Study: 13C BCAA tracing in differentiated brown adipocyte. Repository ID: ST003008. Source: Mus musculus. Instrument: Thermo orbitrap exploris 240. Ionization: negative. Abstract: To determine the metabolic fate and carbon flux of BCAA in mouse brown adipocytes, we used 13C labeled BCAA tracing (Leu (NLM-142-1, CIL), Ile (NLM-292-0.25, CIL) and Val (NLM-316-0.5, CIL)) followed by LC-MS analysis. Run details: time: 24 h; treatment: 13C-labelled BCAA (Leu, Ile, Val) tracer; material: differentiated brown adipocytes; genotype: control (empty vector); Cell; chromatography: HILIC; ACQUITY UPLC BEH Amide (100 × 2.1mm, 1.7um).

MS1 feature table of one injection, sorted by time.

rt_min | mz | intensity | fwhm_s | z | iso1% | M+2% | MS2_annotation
0.31 | 202.0788 | 8.2e6 | 6 | 1 | 14 | - |
0.53 | 255.2330 | 1.3e7 | 2 | 1 | 17 | 1 |
0.53 | 283.2644 | 9.6e6 | 2 | 1 | 20 | 2 |
0.54 | 265.1480 | 3.9e6 | 1 | 1 | 12 | 4 |
0.54 | 473.2825 | 3.4e6 | 1 | 1 | 36 | 5 |
0.54 | 351.2203 | 2.8e6 | 1 | 1 | 13 | 12 |
0.54 | 116.9286 | 2.5e6 | 11 | - | - | - |
0.54 | 379.2517 | 2.3e6 | 2 | 1 | 18 | - |
0.54 | 227.9973 | 1.8e6 | 1 | 1 | 9 | - |
0.54 | 250.1449 | 4.5e6 | 2 | 1 | 18 | - |
0.54 | 155.0017 | 3.3e6 | 4 | - | - | - |
0.54 | 485.2825 | 2.6e6 | 2 | 1 | 31 | 5 |
0.54 | 339.1993 | 2.4e7 | 3 | 1 | 20 | 4 |
0.54 | 204.9465 | 1.8e6 | 3 | 1 | 8 | 75 | C7H3Cl2O3-
0.54 | 375.1726 | 1.4e6 | 2 | 1 | 26 | - |
0.55 | 325.1844 | 7.1e7 | 2 | 1 | 20 | 4 |
0.55 | 407.1870 | 1.3e6 | 2 | 1 | 22 | - |
0.56 | 311.1688 | 6.9e7 | 3 | 1 | 18 | 4 | C17H27O3S-
0.56 | 272.1195 | 1.7e6 | 3 | - | - | - |
0.56 | 393.1714 | 1.2e6 | 3 | 1 | 21 | - | C19H30NaO5S-
0.58 | 297.1532 | 3.6e7 | 3 | 1 | 16 | 4 | C16H25O3S-
0.58 | 287.1430 | 1.3e6 | 3 | 2 | 26 | - |
0.59 | 280.1351 | 1.2e6 | 4 | - | - | - |
0.61 | 339.2325 | 2.4e7 | 3 | 1 | 26 | - |
0.61 | 273.1273 | 2.0e7 | 4 | 2 | 27 | - |
0.61 | 242.0130 | 6.9e6 | 3 | 1 | 8 | 3 | C9H8NO5S-
0.61 | 359.0624 | 3.7e6 | 3 | 1 | 6 | 13 |
0.61 | 777.4085 | 3.3e6 | 3 | - | - | - |
0.61 | 761.4136 | 2.4e6 | 3 | - | - | - |
0.61 | 274.1253 | 1.7e6 | 3 | - | - | - |
0.61 | 497.0767 | 1.6e6 | 3 | - | - | - |
0.61 | 203.0021 | 1.4e6 | 4 | - | - | - | C7H7O5S-
0.62 | 313.0787 | 1.3e7 | 3 | - | - | - |
0.62 | 205.1598 | 6.9e6 | 3 | - | - | - |
0.62 | 267.1392 | 4.8e6 | 3 | - | - | - | C18H19O2-
0.62 | 155.0018 | 2.9e6 | 26 | - | - | - |
0.62 | 314.0777 | 2.3e6 | 3 | - | - | - |
0.62 | 373.0449 | 1.7e6 | 3 | - | - | - |
0.62 | 315.0757 | 1.7e6 | 3 | - | - | - |
0.63 | 202.0788 | 2.6e8 | 8 | 1 | 14 | - |
0.63 | 170.9855 | 9.8e7 | 3 | 1 | 7 | 33 |
0.63 | 239.0598 | 3.1e7 | 3 | 1 | 6 | 11 |
0.63 | 223.0285 | 6.5e6 | 3 | 1 | 4 | 9 |
0.63 | 211.1129 | 6.3e6 | 3 | - | - | - |
0.63 | 355.2274 | 4.2e6 | 3 | 1 | 26 | - | C23H31O3-
0.63 | 423.0577 | 2.7e6 | 3 | 1 | 24 | - |
0.63 | 211.1340 | 2.0e6 | 3 | - | - | - |
0.63 | 224.0280 | 1.2e6 | 3 | - | - | - |
0.65 | 434.2659 | 8.0e7 | 3 | 1 | 25 | 3 |
0.65 | 374.2445 | 5.2e7 | 3 | 1 | 21 | 2 |
0.65 | 437.2405 | 2.3e7 | 3 | 1 | 22 | 3 |
0.65 | 112.9880 | 7.8e6 | 12 | 1 | 17 | 8 |
0.65 | 410.2214 | 6.4e6 | 3 | 1 | 19 | 34 |
0.65 | 481.2021 | 4.3e6 | 3 | - | - | - | C31H29O5-
0.65 | 240.0594 | 4.3e6 | 3 | - | - | - |
0.65 | 359.0472 | 1.6e6 | 3 | - | - | - |
0.65 | 420.2503 | 1.2e6 | 3 | - | - | - |
0.66 | 373.2593 | 4.7e6 | 3 | 1 | 21 | - |
0.66 | 146.9660 | 4.1e6 | 6 | - | - | - |
0.66 | 259.1116 | 2.2e6 | 3 | - | - | - |
0.68 | 246.0079 | 1.3e6 | 4 | - | - | - | C8H8NO6S-
0.69 | 473.2181 | 4.6e7 | 3 | 1 | 29 | - |
0.69 | 165.0409 | 1.9e7 | 3 | - | - | - |
0.69 | 239.1290 | 1.6e7 | 3 | - | - | - | C13H19O4-
0.69 | 225.0621 | 8.9e6 | 5 | - | - | - |
0.69 | 449.1738 | 5.1e6 | 3 | - | - | - |
0.69 | 119.9762 | 4.6e6 | 6 | - | - | - | C2H2NO3S-
0.69 | 272.0966 | 4.0e6 | 3 | - | - | - | C12H18NO4S-
0.69 | 166.0405 | 1.9e6 | 4 | - | - | - |
0.71 | 429.2645 | 2.7e7 | 3 | - | - | - | C26H37O5-
0.71 | 185.1547 | 4.9e6 | 3 | - | - | - |
0.71 | 151.0401 | 4.7e6 | 3 | - | - | - |
0.71 | 135.0452 | 4.5e6 | 3 | - | - | - |
0.71 | 121.0296 | 2.7e6 | 3 | 1 | 8 | - |
0.72 | 255.2331 | 1.1e8 | 3 | 1 | 18 | - |
0.72 | 171.1391 | 5.1e7 | 3 | 1 | 10 | - |
0.72 | 283.2644 | 3.4e7 | 3 | 1 | 19 | - |
0.72 | 281.2488 | 2.2e7 | 3 | - | - | - |
0.72 | 227.2018 | 9.8e6 | 3 | - | - | - |
0.72 | 199.1705 | 7.9e6 | 3 | - | - | - |
0.72 | 487.3278 | 7.8e6 | 3 | - | - | - |
0.72 | 80.9652 | 5.3e6 | 3 | - | - | - |
0.72 | 351.2205 | 4.7e6 | 3 | 1 | 13 | - |
0.72 | 490.3023 | 4.4e6 | 3 | 1 | 26 | - |
0.72 | 241.2174 | 3.7e6 | 3 | - | - | - |
0.72 | 202.0837 | 2.5e6 | 4 | 1 | 9 | - |
0.72 | 213.1860 | 1.6e6 | 3 | - | - | - |
0.72 | 379.2520 | 1.5e6 | 3 | - | - | - |
0.72 | 277.1810 | 1.5e6 | 3 | - | - | - |
0.72 | 269.2487 | 1.3e6 | 3 | - | - | - |
0.72 | 177.0405 | 1.2e6 | 3 | - | - | - |
0.72 | 241.1447 | 1.2e6 | 6 | - | - | - |
0.74 | 110.9758 | 5.0e6 | 3 | - | - | - |
0.74 | 293.1760 | 2.4e6 | 7 | 1 | 15 | - |
0.74 | 337.2364 | 1.6e6 | 3 | - | - | - |
0.74 | 201.0257 | 1.5e6 | 4 | 1 | 11 | 13 |
0.75 | 182.0459 | 1.8e7 | 5 | 1 | 9 | 1 |
0.75 | 141.0170 | 4.8e6 | 23 | 1 | 4 | - |
0.75 | 217.0031 | 1.5e6 | 4 | - | - | - |
0.75 | 231.9436 | 1.3e6 | 5 | - | - | - |
